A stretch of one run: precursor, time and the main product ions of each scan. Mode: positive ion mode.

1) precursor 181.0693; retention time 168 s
91.055:8 95.011:17 97.029:12 105.034:15 108.020:24 111.040:9 121.065:10 123.004:11 125.058:16 138.031:12 139.038:9 141.052:9 142.029:11 143.093:9 152.080:9 153.053:100 163.072:12 171.067:24

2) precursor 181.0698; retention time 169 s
93.036:16 95.015:29 105.033:15 108.020:22 109.024:14 110.036:64 123.008:37 123.041:22 124.993:14 125.059:27 139.113:14 141.960:23 153.054:100 161.094:15 162.056:14 163.047:21 165.090:21 171.063:22

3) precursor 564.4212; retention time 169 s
133.085:16 134.088:6 167.068:6 177.111:18 221.140:8 265.162:12 309.191:7 337.107:7 353.211:4 365.131:4 387.146:4 441.270:4 459.277:6 547.331:100 548.333:29 549.339:10

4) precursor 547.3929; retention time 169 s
133.087:87 134.088:15 177.112:100 221.141:51 222.141:16 265.166:14 268.075:15 283.151:15 284.152:14 307.146:20 327.207:16 337.105:16 365.144:14 397.244:37 415.245:14 459.289:18 485.911:14 503.301:21

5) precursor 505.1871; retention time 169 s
109.068:29 121.108:32 141.054:34 145.047:31 167.073:41 191.139:55 192.145:32 209.153:100 221.982:33 249.113:31 265.102:47 265.144:53 267.124:34 318.092:30 377.164:30 432.103:30 495.681:36 502.179:46

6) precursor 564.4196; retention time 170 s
133.086:41 177.108:21 215.081:12 221.137:15 241.090:12 249.111:11 251.124:14 265.170:14 279.209:11 323.141:13 337.105:27 365.138:16 447.236:11 492.490:12 503.313:12 517.519:12 547.333:100 548.337:26

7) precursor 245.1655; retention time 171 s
95.050:16 97.100:33 101.064:20 105.033:24 119.089:18 123.120:17 125.095:100 126.098:19 152.821:16 153.091:58 169.085:17 171.101:97 183.101:27 189.111:59 195.095:17 226.148:29 227.127:66 231.080:25

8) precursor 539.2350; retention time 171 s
125.059:16 151.039:19 153.055:19 179.069:9 181.048:100 182.054:15 191.063:9 197.080:40 199.058:10 205.085:9 325.093:29 337.104:47 338.103:12 343.100:33 345.126:12 375.147:11 505.481:10 537.292:10

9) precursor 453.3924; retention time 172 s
100.113:73 107.045:21 119.087:29 129.108:24 138.055:23 153.104:29 155.071:33 182.153:100 209.161:27 210.145:29 223.101:22 227.089:54 253.129:29 301.146:22 336.212:22 386.981:24 435.336:85 436.336:29

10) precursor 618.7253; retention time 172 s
129.102:87 175.085:63 181.055:74 205.121:74 226.119:74 277.139:74 316.194:63 349.093:67 432.235:87 445.192:83 446.240:100 454.179:83 462.246:61 497.290:63 514.613:65 514.956:74 517.076:70 615.552:63

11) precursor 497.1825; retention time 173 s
95.021:7 110.035:8 129.105:10 140.047:8 151.042:17 153.052:14 155.066:11 167.076:10 181.050:100 182.048:14 199.057:29 200.061:9 267.159:16 325.095:12 337.106:25 338.109:8 343.101:36 345.115:10

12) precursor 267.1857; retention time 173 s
126.042:31 129.069:43 144.968:27 161.055:31 171.005:31 173.103:27 182.107:46 184.099:100 185.106:30 191.092:28 193.093:29 216.070:28 220.100:28 226.143:28 233.119:29 249.084:27 249.113:50 265.140:81

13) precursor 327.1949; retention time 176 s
101.097:6 104.062:5 107.070:29 108.073:6 127.107:4 133.064:6 135.079:6 137.060:17 163.073:7 163.133:100 164.136:12 295.134:5 325.157:4 325.201:9

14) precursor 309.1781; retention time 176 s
104.995:34 107.069:37 111.079:36 123.080:39 129.135:34 130.065:34 139.050:100 146.067:34 175.151:42 186.092:36 190.090:37 208.091:40 213.158:39 214.120:58 223.127:39 226.099:36 290.097:39 291.130:42

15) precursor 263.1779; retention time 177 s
97.100:7 125.096:48 126.098:8 135.080:5 143.107:5 153.091:8 171.102:70 172.104:9 182.106:10 189.111:35 209.153:11 227.128:93 227.164:11 228.131:14 235.061:6 245.138:100 246.141:13 247.152:5

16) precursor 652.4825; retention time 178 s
133.086:18 177.110:25 221.139:9 245.139:7 285.130:13 309.188:10 337.104:22 365.144:8 386.398:6 387.102:5 393.187:38 394.190:7 397.242:6 442.276:6 591.365:7 635.384:100 636.389:49 637.394:14

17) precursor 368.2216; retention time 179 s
93.048:5 111.008:5 121.063:8 136.056:8 148.050:30 167.055:5 175.068:7 185.113:8 191.143:10 218.126:24 219.132:10 236.139:100 237.145:33 322.097:5 365.134:8 365.193:6 366.138:19 368.218:7

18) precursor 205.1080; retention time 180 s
91.052:10 102.046:36 115.054:64 116.059:13 117.070:30 128.064:9 129.044:10 130.042:10 145.064:100 146.040:7 147.044:34 155.062:27 172.073:9 173.059:82 174.064:11 175.075:9 190.062:56 191.068:13

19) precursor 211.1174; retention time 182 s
105.035:22 107.083:18 121.062:26 123.047:23 133.037:18 133.101:31 135.079:31 137.094:19 148.121:18 149.059:100 149.134:27 150.064:21 167.077:25 171.096:20 177.058:37 191.067:23 209.077:36 209.159:31

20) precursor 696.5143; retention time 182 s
133.088:57 177.112:35 245.052:17 265.166:18 309.193:18 370.134:16 408.158:20 480.684:16 507.146:22 507.185:17 513.237:18 522.693:16 534.294:16 581.813:20 593.370:16 635.387:16 679.411:100 680.412:52

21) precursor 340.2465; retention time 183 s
91.057:8 105.033:34 133.084:21 155.098:16 163.075:100 164.108:9 177.111:31 181.049:26 199.123:8 201.103:9 207.136:8 221.143:12 265.160:9 279.169:13 311.087:13 338.109:41 338.189:15 338.206:22

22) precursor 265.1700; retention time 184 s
115.053:20 128.061:19 139.110:18 145.066:28 147.044:19 149.093:17 154.040:21 173.058:75 173.090:20 190.062:46 191.068:21 205.087:61 209.117:100 229.147:21 249.147:49 263.079:20 263.127:22 263.179:22

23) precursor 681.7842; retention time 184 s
143.118:27 205.136:10 229.110:13 239.174:10 307.151:24 309.166:25 337.104:42 338.107:20 340.157:11 365.135:100 365.196:10 366.144:27 366.201:10 381.196:13 395.204:11 526.329:17 620.834:10 632.367:11

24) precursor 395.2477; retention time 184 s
142.027:50 144.060:41 161.113:45 167.063:45 171.081:43 185.114:100 195.068:43 218.125:45 233.079:77 237.146:41 240.171:43 292.092:52 304.055:41 336.168:43 379.225:45 381.711:48 393.188:84 393.226:57

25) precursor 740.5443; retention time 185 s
133.084:47 175.099:18 177.109:34 194.177:15 217.089:26 221.139:22 263.102:19 271.109:23 309.172:21 353.203:19 379.213:17 531.297:16 531.329:16 661.268:16 723.437:100 724.445:37 725.435:18 726.419:18

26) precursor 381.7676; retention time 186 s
115.077:16 133.087:19 182.871:13 196.082:19 210.117:35 254.140:20 321.122:13 362.223:59 362.727:22 363.220:15 370.736:24 371.234:44 373.211:100 373.715:66 378.215:14 379.209:19 379.251:19 380.209:24

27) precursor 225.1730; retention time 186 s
105.069:9 121.101:14 123.081:13 127.076:8 137.097:13 145.101:12 147.128:14 149.096:8 163.109:9 165.125:9 166.135:8 173.093:10 181.121:17 189.126:10 207.029:26 207.137:100 208.138:14 209.152:13

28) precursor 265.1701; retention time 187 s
99.043:31 123.080:32 138.067:33 152.063:34 155.103:41 169.058:32 173.063:38 193.121:32 198.101:32 209.117:69 210.123:48 218.082:56 225.047:32 229.142:100 230.153:48 249.109:39 249.148:57 263.125:79

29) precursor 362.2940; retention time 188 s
105.032:54 106.038:11 161.002:10 163.075:100 185.126:10 215.179:12 217.068:9 217.151:9 220.991:11 244.082:10 250.193:10 251.199:15 282.103:9 308.227:19 326.230:40 327.134:11 329.101:14 345.118:10

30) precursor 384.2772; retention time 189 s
109.064:15 123.078:13 125.060:14 133.086:87 155.100:31 177.112:73 185.116:18 195.121:17 199.125:100 221.138:53 243.151:62 265.163:28 287.171:13 318.194:16 340.205:22 353.219:16 381.219:22 382.201:13

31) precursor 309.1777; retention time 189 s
92.063:4 135.113:4 165.115:4 171.104:5 172.059:5 195.087:4 198.072:4 210.080:4 211.061:4 229.098:4 265.047:4 266.067:4 273.132:4 275.167:4 291.134:100 292.139:29 307.099:5 307.151:17

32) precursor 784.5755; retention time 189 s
131.086:29 133.086:49 145.107:30 166.073:35 217.124:30 266.064:29 274.297:29 324.109:30 339.179:34 405.066:30 469.231:33 469.274:35 597.061:36 639.067:30 723.438:33 761.779:33 767.459:100 768.474:48

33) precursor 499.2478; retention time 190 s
97.063:22 116.056:19 178.065:18 181.057:35 203.037:26 207.143:22 213.164:20 237.139:20 298.086:19 325.107:24 337.102:100 338.101:57 361.139:18 365.140:27 405.150:20 436.528:19 449.429:26 497.177:26

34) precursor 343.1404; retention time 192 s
105.033:43 116.062:8 122.035:22 137.060:18 153.059:7 155.065:9 163.076:100 164.078:11 181.050:99 182.052:21 183.053:8 187.122:7 199.061:7 200.071:10 205.133:10 238.044:11 283.026:10 325.093:62

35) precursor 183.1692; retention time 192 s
98.978:5 109.063:5 109.099:5 110.034:9 119.020:6 119.059:6 123.048:6 123.075:6 125.042:5 138.035:7 140.045:6 153.053:38 154.063:7 156.137:100 157.141:13 171.070:8 181.049:84 181.127:6

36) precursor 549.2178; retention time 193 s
142.050:9 181.047:4 183.056:4 223.169:4 233.078:14 235.102:4 243.129:4 337.104:100 337.198:5 338.108:24 339.116:4 339.183:6 339.220:4 345.120:4 446.160:8 448.684:4 496.527:5 500.785:5

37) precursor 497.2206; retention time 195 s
123.042:5 125.059:4 127.038:5 151.039:100 152.043:9 153.052:9 169.049:23 170.055:5 185.081:29 186.083:6 211.061:4 275.089:9 277.033:4 295.080:22 313.091:29 314.092:4 337.106:8

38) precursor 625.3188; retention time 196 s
105.068:6 140.049:8 147.079:7 153.053:10 155.072:8 181.048:100 182.053:12 199.063:12 247.133:15 265.142:43 266.146:15 284.099:7 307.077:6 309.169:6 313.093:9 343.101:48 395.199:6 520.177:9

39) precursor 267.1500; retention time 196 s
95.086:18 110.075:20 147.113:26 153.089:21 163.113:20 173.095:22 194.085:19 195.095:23 203.113:20 205.123:28 213.126:25 231.139:33 245.048:39 247.126:27 249.153:43 251.123:21 258.081:20 265.141:100

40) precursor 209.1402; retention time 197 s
105.033:25 109.101:6 111.044:13 119.083:8 123.078:6 125.095:8 131.084:8 133.100:7 145.103:5 149.058:100 149.097:8 163.114:7 173.129:6 179.083:5 181.119:6 182.067:5 191.107:8 207.077:5

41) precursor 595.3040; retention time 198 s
123.084:6 151.039:100 152.042:7 169.049:23 170.055:6 193.085:5 247.134:11 251.161:10 265.143:73 266.146:10 283.152:8 291.086:7 292.087:6 295.082:22 313.091:54 314.098:14 365.133:10 433.177:6

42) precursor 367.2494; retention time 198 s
165.053:7 167.066:11 221.098:5 251.126:36 252.128:12 263.101:5 283.140:5 291.160:5 293.137:7 309.166:22 310.168:11 321.109:7 329.104:5 332.177:5 349.178:6 365.135:100 365.192:20 365.236:6

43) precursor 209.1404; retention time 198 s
99.041:8 102.044:9 105.034:39 105.072:9 107.085:19 109.066:16 123.081:12 129.083:9 135.115:12 145.100:10 146.102:9 149.059:100 153.091:22 163.112:10 173.094:13 175.145:12 191.107:33 193.159:12

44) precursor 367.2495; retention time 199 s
159.114:7 195.098:9 199.092:7 203.065:5 230.098:5 234.123:6 251.126:46 252.122:7 269.076:5 277.064:5 291.156:7 293.136:8 303.780:5 309.167:17 309.851:5 349.196:6 365.137:100 365.191:23

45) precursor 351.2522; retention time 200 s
105.032:42 134.036:42 153.096:43 171.091:38 180.034:43 195.105:42 210.132:38 228.103:37 235.096:92 252.061:40 263.092:42 270.140:43 293.138:52 317.169:49 333.202:82 335.183:46 349.163:100 349.197:63

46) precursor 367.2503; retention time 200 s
126.100:6 163.072:5 185.116:6 208.094:5 251.123:17 291.154:4 293.144:5 295.144:5 309.165:5 349.207:4 365.134:100 365.192:12

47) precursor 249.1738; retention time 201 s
119.087:89 128.061:79 133.098:79 134.103:82 147.076:96 153.096:96 156.089:82 160.080:79 167.014:79 175.106:89 179.080:96 189.089:89 202.087:82 214.099:79 215.019:82 219.091:93 229.155:100 234.154:86

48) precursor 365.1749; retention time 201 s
105.036:40 108.080:44 134.096:44 163.079:70 167.070:70 195.092:40 201.990:46 224.102:43 243.094:48 251.124:100 285.066:41 291.188:51 309.137:44 309.165:60 312.183:44 338.143:41 348.235:48 363.173:44

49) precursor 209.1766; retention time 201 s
99.043:13 105.033:41 109.072:7 109.102:11 111.045:7 121.063:7 121.100:10 123.117:7 133.100:13 147.113:16 148.049:8 149.059:100 151.054:7 151.115:11 153.090:27 164.074:9 173.132:11 191.140:20

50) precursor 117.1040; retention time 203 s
89.058:60 100.083:52 115.051:100

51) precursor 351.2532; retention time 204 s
94.013:23 109.033:24 121.041:26 121.105:23 125.095:24 130.069:23 145.092:23 151.095:25 184.072:25 214.123:24 223.071:26 233.091:24 289.133:54 293.136:27 307.142:100 315.196:31 349.164:38 349.197:75

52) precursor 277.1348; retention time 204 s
117.073:50 139.114:43 155.051:45 169.122:43 193.123:43 213.146:43 219.094:57 227.083:46 232.172:43 238.091:46 246.124:52 258.133:52 259.164:45 260.133:43 261.147:61 262.141:100 263.076:46 267.064:64

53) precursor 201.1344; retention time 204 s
101.059:46 109.103:7 110.058:8 111.044:73 112.048:7 119.083:9 123.083:7 126.901:7 128.977:9 129.055:100 137.093:13 138.041:8 153.023:11 155.104:17 163.027:7 165.128:7 166.087:8 183.102:26

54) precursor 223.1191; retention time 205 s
96.994:56 119.052:78 129.071:56 132.093:59 137.100:71 143.126:61 150.988:54 151.076:63 163.072:61 163.133:61 165.125:56 166.123:54 177.132:56 187.078:54 187.119:54 205.121:98 221.023:59 221.117:100

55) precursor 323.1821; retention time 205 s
155.068:21 174.026:21 183.099:21 197.128:22 202.063:23 205.087:23 209.162:23 211.136:22 221.100:21 232.924:24 234.081:24 261.157:21 265.103:43 271.174:26 285.281:28 307.194:37 321.171:100 323.185:96

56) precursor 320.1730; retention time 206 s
109.099:10 117.071:9 138.041:10 151.076:10 166.133:10 184.036:10 201.113:12 202.117:15 203.022:15 220.084:10 220.111:10 229.089:100 238.097:13 266.184:10 272.130:11 286.081:10 303.117:10 305.180:15

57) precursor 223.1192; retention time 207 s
99.045:46 105.034:66 107.053:46 109.032:54 123.080:43 133.013:41 133.102:43 137.057:63 143.036:43 143.090:41 151.046:46 161.096:70 179.108:54 181.081:43 189.089:70 207.099:41 207.137:100 207.165:50

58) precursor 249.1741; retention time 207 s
91.049:57 105.033:64 105.068:50 108.090:60 143.097:69 147.080:50 149.134:62 175.066:55 178.998:50 184.115:52 202.083:64 205.117:52 223.065:52 227.014:52 231.082:67 231.140:93 232.078:100 233.078:52

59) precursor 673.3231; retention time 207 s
108.021:5 125.058:5 131.086:5 137.058:15 151.040:100 152.042:13 158.071:5 169.048:21 181.050:37 182.051:7 295.078:10 296.083:7 313.092:70 314.096:12 327.155:18 331.154:10 343.101:13 345.167:8

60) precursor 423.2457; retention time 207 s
105.030:6 112.990:6 120.078:6 139.057:6 162.963:7 163.076:6 223.094:100 223.134:8 224.100:18 225.108:39 226.111:9 298.086:7 315.169:6 363.114:6 409.218:6 415.201:6 421.149:10 421.205:13

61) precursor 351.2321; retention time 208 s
103.054:23 107.086:23 112.047:31 117.067:22 155.037:23 156.040:27 156.136:38 171.066:48 200.098:21 220.099:21 225.115:28 251.130:38 253.106:21 324.023:25 337.189:22 349.166:55 349.194:100 349.249:40

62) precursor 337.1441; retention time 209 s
128.082:20 131.001:26 136.964:19 137.099:19 139.080:22 145.102:25 148.061:27 165.097:22 167.129:21 205.121:20 229.068:25 232.105:20 235.129:30 257.166:22 318.173:32 321.170:22 323.193:23 335.180:100

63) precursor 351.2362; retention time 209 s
125.060:35 139.040:43 143.093:24 154.124:50 170.061:40 171.065:82 181.135:51 183.061:35 183.155:27 221.084:27 225.113:100 240.097:24 251.107:25 253.106:53 264.060:24 333.165:28 349.159:38 349.199:92

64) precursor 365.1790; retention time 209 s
113.076:34 165.120:32 182.118:32 209.114:57 209.151:38 223.089:34 223.127:34 230.113:34 242.017:34 255.094:35 277.123:41 281.085:38 286.199:38 349.156:36 349.201:80 363.138:41 363.178:100 363.212:46

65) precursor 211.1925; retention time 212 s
105.034:41 107.086:30 109.064:16 109.102:51 123.079:32 123.115:21 133.101:30 135.117:84 136.121:24 137.095:73 149.059:100 149.132:22 151.111:16 151.148:27 153.090:16 175.147:31 191.143:22 193.158:54

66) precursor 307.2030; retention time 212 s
107.050:64 115.009:10 121.062:21 131.049:100 131.086:17 133.066:33 147.081:14 147.116:18 157.066:12 159.079:20 173.098:18 187.111:30 189.131:17 202.120:10 203.085:11 213.126:31 229.089:10 233.167:14

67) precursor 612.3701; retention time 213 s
97.031:17 107.049:59 115.040:30 127.038:21 131.050:19 133.049:50 150.076:15 163.066:15 267.161:13 283.168:100 284.172:31 295.102:23 301.178:16 307.168:57 308.174:31 325.178:22 361.180:18 373.180:19

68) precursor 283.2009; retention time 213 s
107.049:100 108.052:6 133.063:8 147.081:10 189.128:21 225.092:5 281.138:5

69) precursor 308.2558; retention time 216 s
94.065:45 108.086:21 122.062:100 123.068:85 136.075:60 137.091:21 150.091:25 165.090:25 192.139:69 209.079:20 238.068:20 245.118:34 257.191:35 275.189:24 290.206:27 291.191:21 292.203:28 306.204:23

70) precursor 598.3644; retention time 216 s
87.943:6 93.071:6 123.082:6 124.999:17 129.103:6 167.083:6 175.076:12 184.072:100 185.076:9 263.069:6 297.208:6 320.151:6 349.691:6 362.209:6 366.147:6 372.133:9 389.731:6 595.342:11

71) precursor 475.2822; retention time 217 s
103.058:4 133.097:5 167.075:5 211.096:5 212.093:4 223.066:4 227.123:5 231.152:4 240.097:5 249.110:100 249.144:11 250.114:11 283.149:5 350.692:5 471.481:5

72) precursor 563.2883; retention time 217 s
167.068:6 175.095:6 191.059:6 211.128:6 225.111:6 249.110:29 250.109:6 335.183:7 336.183:8 337.104:100 337.195:8 338.108:12 352.182:6 355.120:7 365.142:19 511.273:6 561.348:7 563.282:8

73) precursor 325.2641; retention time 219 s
110.067:39 121.101:26 151.112:26 163.072:24 179.112:30 179.144:26 188.075:28 225.119:25 233.164:100 234.168:81 261.183:25 273.186:30 285.301:34 290.182:47 305.276:26 307.189:38 317.676:26 323.180:58

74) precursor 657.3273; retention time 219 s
107.047:6 140.048:8 149.060:10 153.056:11 157.100:5 181.050:100 182.049:13 199.059:8 297.145:5 315.167:5 321.149:8 337.109:5 337.198:5 339.159:6 343.101:35 344.107:6 363.166:8 364.160:4

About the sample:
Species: Homo sapiens
Acquired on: maXis
Run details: material: skin swab
Project: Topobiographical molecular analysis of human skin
